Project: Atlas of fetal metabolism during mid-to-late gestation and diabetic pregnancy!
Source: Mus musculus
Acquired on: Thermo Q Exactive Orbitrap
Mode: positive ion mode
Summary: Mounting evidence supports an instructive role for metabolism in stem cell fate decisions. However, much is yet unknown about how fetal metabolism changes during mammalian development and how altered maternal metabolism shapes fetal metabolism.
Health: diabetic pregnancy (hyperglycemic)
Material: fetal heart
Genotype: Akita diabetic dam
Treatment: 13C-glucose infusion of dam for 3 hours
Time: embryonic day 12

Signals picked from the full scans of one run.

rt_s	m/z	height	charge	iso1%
358	209.068	4.7e4	-	-
358	123.044	3.6e4	-	-
358	182.054	2.6e4	-	-
358	217.117	2.4e4	-	-
362	117.076	2.4e5	-	-
362	116.080	1.9e5	-	-
362	198.088	1.1e5	-	-
362	254.123	1.1e5	-	-
362	350.100	7.5e4	-	-
362	260.196	6.6e4	-	-
362	119.049	5.3e4	-	-
362	224.091	2.9e4	-	-
362	231.062	2.5e4	-	-
365	116.081	2.3e5	-	-
365	329.153	1.1e5	-	-
365	364.091	6.8e4	-	-
365	797.246	6.1e4	-	-
365	399.121	3.8e4	-	-
365	753.218	2.2e4	-	-
368	160.078	1.8e5	-	-
368	188.035	1.2e5	-	-
368	161.091	1.2e5	-	-
368	172.120	1.1e5	2	24
368	284.098	9.2e4	-	-
368	116.097	8.7e4	-	-
368	204.063	4.0e4	-	-
368	155.106	3.2e4	-	-
371	160.139	2.4e5	-	-
371	369.212	1.6e5	-	-
371	201.123	7.0e4	-	-
371	247.128	6.1e4	-	-
371	386.097	5.3e4	-	-
371	162.069	4.4e4	-	-
371	404.205	2.6e4	-	-
374	160.080	2.0e5	-	-
374	364.116	1.8e5	1	20
374	162.164	1.4e5	-	-
374	160.144	8.6e4	-	-
374	139.017	5.2e4	-	-
374	102.091	4.9e4	-	-
374	393.167	4.9e4	-	-
374	440.204	3.3e4	-	-
374	146.098	2.9e4	-	-
378	563.549	1.7e5	-	-
378	385.127	1.1e5	-	-
378	213.063	8.4e4	-	-
378	167.154	5.9e4	-	-
378	123.040	5.8e4	-	-
378	85.028	3.9e4	-	-
378	300.308	3.9e4	-	-
378	237.195	3.0e4	-	-
378	166.097	2.9e4	-	-
381	162.096	2.3e5	-	-
381	160.186	2.0e5	-	-
381	161.130	1.7e5	-	-
381	160.146	1.3e5	-	-
381	362.120	7.1e4	-	-
381	181.008	6.1e4	-	-
381	148.042	5.3e4	-	-
381	178.107	4.8e4	-	-
381	154.044	4.7e4	-	-
381	165.113	4.1e4	-	-
381	314.099	3.2e4	-	-
384	269.039	2.1e5	-	-
384	199.036	2.1e5	-	-
384	79.022	1.0e5	-	-
384	160.121	8.8e4	-	-
384	480.126	8.1e4	-	-
384	221.018	6.3e4	-	-
384	291.021	6.0e4	-	-
384	144.101	5.9e4	-	-
384	216.062	4.7e4	-	-
384	386.194	4.0e4	-	-
387	160.187	1.5e5	-	-
387	755.214	1.1e5	1	32
387	408.142	8.2e4	-	-
387	129.066	7.7e4	-	-
387	86.060	7.4e4	-	-
387	210.076	7.3e4	-	-
387	342.201	5.5e4	-	-
387	183.043	5.2e4	-	-
387	344.089	3.7e4	-	-
387	502.107	2.4e4	-	-
387	352.100	2.3e4	-	-
390	212.104	1.4e5	-	-
390	262.128	1.3e5	1	27
390	209.072	1.3e5	-	-
390	260.073	1.1e5	-	-
390	212.115	7.1e4	-	-
390	259.091	6.9e4	-	-
390	383.216	6.4e4	-	-
390	212.072	6.1e4	-	-
390	292.035	4.9e4	-	-
390	158.081	4.5e4	-	-
390	357.211	4.2e4	-	-
390	266.122	3.9e4	-	-
390	192.122	3.8e4	-	-
390	380.190	3.1e4	-	-
390	104.059	2.9e4	-	-
390	224.185	2.2e4	-	-
394	669.178	2.2e5	1	40
394	186.106	1.9e5	1	13
394	717.058	1.9e5	-	-
394	709.070	1.7e5	-	-
394	322.106	1.5e5	-	-
394	204.117	1.5e5	-	-
394	238.091	1.4e5	-	-
394	213.094	1.4e5	-	-
394	145.049	1.0e5	-	-
394	719.055	8.9e4	-	-
394	413.096	8.7e4	-	-
394	289.048	7.3e4	-	-
394	201.107	7.0e4	-	-
394	183.096	6.1e4	-	-
394	212.078	5.5e4	-	-
394	252.143	4.8e4	-	-
394	204.086	4.4e4	-	-
394	206.062	4.1e4	-	-
394	330.128	3.9e4	-	-
394	246.133	3.7e4	-	-
394	141.999	3.2e4	-	-
394	272.133	3.0e4	-	-
394	173.080	3.0e4	-	-
394	206.102	2.3e4	-	-
394	218.102	2.2e4	-	-
397	286.114	2.2e5	1	15
397	256.165	1.2e5	-	-
397	287.134	1.1e5	-	-
397	206.133	1.0e5	-	-
397	171.095	1.0e5	-	-
397	165.075	9.0e4	-	-
397	332.074	8.8e4	-	-
397	186.096	8.4e4	-	-
397	248.112	7.8e4	-	-
397	264.107	5.8e4	-	-
397	147.065	5.7e4	-	-
397	220.117	5.5e4	-	-
397	190.082	5.4e4	-	-
397	308.090	4.7e4	-	-
397	286.148	4.7e4	-	-
397	228.122	4.5e4	-	-
397	116.105	4.5e4	-	-
397	674.133	4.5e4	-	-
397	89.035	4.4e4	-	-
397	400.115	4.2e4	-	-
397	129.054	3.7e4	-	-
397	244.117	3.7e4	-	-
397	356.089	3.6e4	-	-
397	366.114	3.4e4	-	-
397	148.060	3.3e4	-	-
397	208.088	3.0e4	-	-
397	175.059	2.9e4	-	-
397	172.096	2.8e4	-	-
397	226.107	2.8e4	-	-
397	191.110	2.7e4	-	-
397	810.130	2.6e4	-	-
397	222.096	2.5e4	-	-
397	104.043	2.4e4	-	-
397	211.100	2.3e4	-	-
397	351.157	2.2e4	-	-
397	360.139	2.2e4	-	-
397	384.148	2.1e4	-	-
397	193.133	2.0e4	-	-
397	169.133	2.0e4	-	-
397	220.063	2.0e4	-	-
400	254.114	2.4e5	-	-
400	261.137	1.1e5	-	-
400	259.130	6.2e4	-	-
400	493.204	6.1e4	1	46
400	292.102	4.9e4	-	-
400	260.134	4.5e4	-	-
400	216.086	3.9e4	-	-
400	230.113	3.5e4	-	-
400	309.116	3.2e4	-	-
400	241.129	2.9e4	-	-
400	235.117	1.6e4	-	-
403	212.013	1.9e5	-	-
403	120.079	1.6e5	-	-
403	280.109	1.6e5	1	17
403	277.099	1.2e5	-	-
403	275.092	1.1e5	-	-
403	574.093	1.1e5	1	23
403	307.109	1.0e5	-	-
403	515.187	8.2e4	1	38
403	320.073	7.9e4	-	-
403	276.095	7.2e4	-	-
403	302.143	6.6e4	-	-
403	204.097	6.4e4	-	-
403	176.128	6.3e4	-	-
403	212.173	6.3e4	-	-
403	416.155	6.2e4	-	-
403	314.083	5.6e4	-	-
403	212.052	5.5e4	-	-
403	221.042	5.3e4	-	-
403	463.194	5.1e4	-	-
403	212.138	4.9e4	-	-
403	210.085	4.1e4	-	-
403	278.102	4.0e4	-	-
403	120.047	3.5e4	-	-
403	279.106	3.2e4	-	-
